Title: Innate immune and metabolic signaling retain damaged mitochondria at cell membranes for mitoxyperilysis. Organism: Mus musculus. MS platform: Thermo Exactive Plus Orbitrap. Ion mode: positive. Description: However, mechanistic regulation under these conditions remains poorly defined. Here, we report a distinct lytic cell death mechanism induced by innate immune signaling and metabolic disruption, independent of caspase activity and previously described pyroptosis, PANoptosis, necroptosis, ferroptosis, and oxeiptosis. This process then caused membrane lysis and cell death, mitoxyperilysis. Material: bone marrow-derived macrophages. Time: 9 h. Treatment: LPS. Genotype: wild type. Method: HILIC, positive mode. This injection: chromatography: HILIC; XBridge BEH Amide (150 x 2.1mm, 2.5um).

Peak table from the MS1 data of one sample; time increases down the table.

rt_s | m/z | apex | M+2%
910 | 832.5257 | 7.2e5 | -
910 | 888.4863 | 7.0e5 | -
910 | 886.4894 | 6.9e5 | -
910 | 402.7724 | 5.8e5 | -
910 | 382.7657 | 5.7e5 | -
910 | 324.8070 | 5.6e5 | -
910 | 322.8102 | 5.5e5 | -
910 | 708.6198 | 5.4e5 | -
910 | 80.9668 | 5.1e5 | -
910 | 284.8585 | 4.6e5 | -
910 | 265.9984 | 3.7e5 | -
910 | 524.7249 | 3.5e5 | -
912 | 608.8764 | 3.2e6 | -
912 | 164.9478 | 2.9e6 | -
912 | 232.9348 | 2.6e6 | -
912 | 306.9057 | 1.8e6 | -
912 | 90.9765 | 1.6e6 | -
912 | 338.0189 | 1.3e6 | -
912 | 98.5119 | 1.3e6 | -
912 | 195.9955 | 8.7e5 | -
912 | 244.0785 | 8.6e5 | -
912 | 336.9114 | 6.5e5 | -
912 | 220.0011 | 3.3e5 | -
912 | 274.9639 | 3.0e5 | -
912 | 274.1054 | 2.2e5 | -
912 | 107.9666 | 2.0e5 | -
914 | 155.9740 | 1.9e6 | -
914 | 135.0027 | 1.8e6 | -
914 | 278.9531 | 1.6e6 | -
914 | 172.9795 | 1.5e6 | -
914 | 476.9468 | 1.3e6 | -
914 | 558.9490 | 1.1e6 | -
914 | 177.9907 | 1.1e6 | -
914 | 440.0305 | 9.5e5 | -
914 | 197.0006 | 9.4e5 | -
914 | 287.9803 | 9.3e5 | -
914 | 341.9961 | 6.9e5 | -
914 | 110.0199 | 6.8e5 | -
914 | 552.9151 | 6.4e5 | -
914 | 396.9404 | 4.6e5 | -
914 | 113.9636 | 3.8e5 | -
914 | 154.9901 | 3.1e5 | -
914 | 289.9756 | 3.0e5 | -
914 | 181.0834 | 3.0e5 | -
914 | 247.0040 | 2.7e5 | -
916 | 299.0081 | 2.2e6 | -
916 | 664.9964 | 2.0e6 | -
916 | 360.9559 | 1.7e6 | -
916 | 859.9730 | 1.5e6 | -
916 | 524.9624 | 1.4e6 | -
916 | 604.0366 | 1.1e6 | -
916 | 276.0245 | 7.8e5 | -
916 | 737.4717 | 7.6e5 | -
916 | 820.4732 | 7.6e5 | -
916 | 778.4721 | 7.6e5 | -
916 | 779.4713 | 7.5e5 | -
916 | 686.0378 | 7.4e5 | -
916 | 144.9820 | 6.2e5 | -
916 | 688.9664 | 5.9e5 | -
916 | 463.0143 | 5.3e5 | -
916 | 340.0709 | 4.4e5 | -
916 | 768.0400 | 4.4e5 | -
916 | 188.0540 | 4.1e5 | -
916 | 196.9506 | 3.8e5 | -
916 | 864.9866 | 3.5e5 | -
916 | 852.9701 | 3.4e5 | -
916 | 886.9588 | 3.4e5 | -
916 | 208.1904 | 3.3e5 | -
916 | 668.4900 | 3.2e5 | -
916 | 423.9994 | 3.2e5 | -
916 | 113.1072 | 3.0e5 | -
916 | 389.0397 | 3.0e5 | -
916 | 225.0341 | 2.7e5 | -
916 | 579.9920 | 2.4e5 | -
916 | 276.9577 | 2.2e5 | -
919 | 707.9906 | 3.0e6 | -
919 | 582.9938 | 2.5e6 | 25
919 | 666.9898 | 2.3e6 | -
919 | 365.1923 | 1.9e6 | -
919 | 625.9878 | 1.7e6 | -
919 | 336.9849 | 1.6e6 | -
919 | 749.4925 | 1.2e6 | -
919 | 522.0340 | 1.0e6 | -
919 | 708.4924 | 9.2e5 | -
919 | 176.0656 | 8.6e5 | -
919 | 268.8827 | 6.2e5 | -
919 | 626.4894 | 4.9e5 | -
919 | 185.0492 | 4.5e5 | -
919 | 627.0190 | 3.5e5 | -
919 | 362.9560 | 3.2e5 | -
919 | 861.9727 | 3.1e5 | -
919 | 363.0006 | 2.4e5 | -
919 | 146.9802 | 2.2e5 | -
919 | 100.1119 | 2.1e5 | -
921 | 748.9908 | 3.2e6 | -
921 | 872.4970 | 1.2e6 | -
921 | 795.0076 | 5.6e5 | -
921 | 293.2441 | 3.4e5 | -
921 | 741.9850 | 3.3e5 | -
921 | 292.9587 | 2.4e5 | -
921 | 301.1401 | 2.2e5 | -
923 | 830.9947 | 3.2e6 | -
923 | 871.9953 | 2.9e6 | -
923 | 829.0015 | 1.3e6 | -
923 | 679.5127 | 1.0e6 | -
923 | 442.9589 | 9.3e5 | -
923 | 269.1133 | 7.8e5 | -
923 | 667.4913 | 7.3e5 | -
923 | 877.0095 | 5.4e5 | -
923 | 526.9629 | 4.2e5 | -
923 | 271.9722 | 3.2e5 | -
923 | 187.0621 | 3.0e5 | -
923 | 139.1228 | 3.0e5 | -
923 | 105.0035 | 3.0e5 | -
923 | 280.9533 | 3.0e5 | -
923 | 636.9742 | 2.9e5 | -
923 | 185.0893 | 2.8e5 | -
923 | 104.9814 | 2.3e5 | -
923 | 670.0069 | 2.3e5 | -
923 | 179.0677 | 2.2e5 | -
923 | 253.9738 | 2.2e5 | -
923 | 359.9592 | 2.1e5 | -
923 | 850.0426 | 2.1e5 | -
923 | 226.9874 | 2.0e5 | -
925 | 353.0045 | 2.0e6 | -
925 | 425.2136 | 1.7e6 | -
925 | 746.9989 | 1.6e6 | -
925 | 638.0104 | 1.5e6 | -
925 | 750.4915 | 7.1e5 | -
925 | 606.9652 | 7.0e5 | -
925 | 770.9680 | 6.4e5 | -
925 | 329.1052 | 3.5e5 | -
925 | 713.0047 | 3.2e5 | -
925 | 597.5108 | 3.2e5 | -
925 | 585.9858 | 3.0e5 | -
925 | 84.1234 | 2.7e5 | -
925 | 782.9850 | 2.6e5 | -
925 | 105.9978 | 2.4e5 | -
925 | 154.9772 | 2.2e5 | -
925 | 309.2028 | 2.0e5 | -
928 | 167.0313 | 3.2e6 | -
928 | 843.5174 | 2.9e6 | -
928 | 761.5149 | 2.3e6 | -
928 | 472.1135 | 1.6e6 | -
928 | 390.1101 | 1.6e6 | -
928 | 720.5144 | 1.6e6 | -
928 | 554.1160 | 7.9e5 | -
928 | 638.5115 | 4.9e5 | -
928 | 129.0520 | 4.9e5 | -
928 | 269.0446 | 4.8e5 | -
928 | 213.1458 | 4.6e5 | -
928 | 195.0989 | 4.4e5 | -
928 | 284.9714 | 3.9e5 | -
928 | 677.9743 | 3.5e5 | -
928 | 90.6390 | 2.6e5 | -
928 | 499.9833 | 2.4e5 | -
930 | 233.0867 | 7.2e5 | -
930 | 268.8807 | 7.1e5 | -
930 | 234.0266 | 6.8e5 | -
930 | 185.0478 | 5.1e5 | -
930 | 104.9637 | 4.8e5 | -
930 | 595.9740 | 3.1e5 | -
930 | 186.9274 | 3.0e5 | -
932 | 441.2964 | 1.6e6 | -
932 | 830.5445 | 1.4e6 | -
932 | 263.0973 | 1.4e6 | -
932 | 345.0999 | 1.3e6 | -
932 | 241.1154 | 1.3e6 | -
932 | 871.5451 | 1.2e6 | -
932 | 789.5426 | 1.1e6 | -
932 | 748.5409 | 9.9e5 | -
932 | 548.0206 | 8.0e5 | -
932 | 718.0606 | 7.2e5 | -
932 | 302.0110 | 7.1e5 | -
932 | 658.0403 | 7.0e5 | -
932 | 466.0168 | 6.8e5 | -
932 | 256.0086 | 6.4e5 | -
932 | 338.0113 | 5.7e5 | -
932 | 477.0722 | 5.5e5 | -
932 | 793.1264 | 5.1e5 | -
932 | 427.1030 | 5.1e5 | -
932 | 707.5397 | 4.9e5 | -
932 | 872.0462 | 4.8e5 | -
932 | 258.0039 | 4.7e5 | -
932 | 666.5396 | 4.7e5 | -
932 | 794.0269 | 4.6e5 | -
932 | 800.0636 | 4.1e5 | -
932 | 236.0221 | 4.0e5 | -
932 | 584.0204 | 4.0e5 | -
932 | 818.5217 | 3.5e5 | -
932 | 384.0139 | 3.4e5 | -
932 | 377.0609 | 3.2e5 | -
932 | 625.5377 | 2.6e5 | -
934 | 383.1131 | 2.6e6 | -
934 | 308.0472 | 2.1e6 | -
934 | 494.0356 | 1.5e6 | -
934 | 472.0533 | 1.3e6 | -
934 | 248.0263 | 1.1e6 | -
934 | 629.1211 | 1.1e6 | -
934 | 547.1199 | 8.6e5 | -
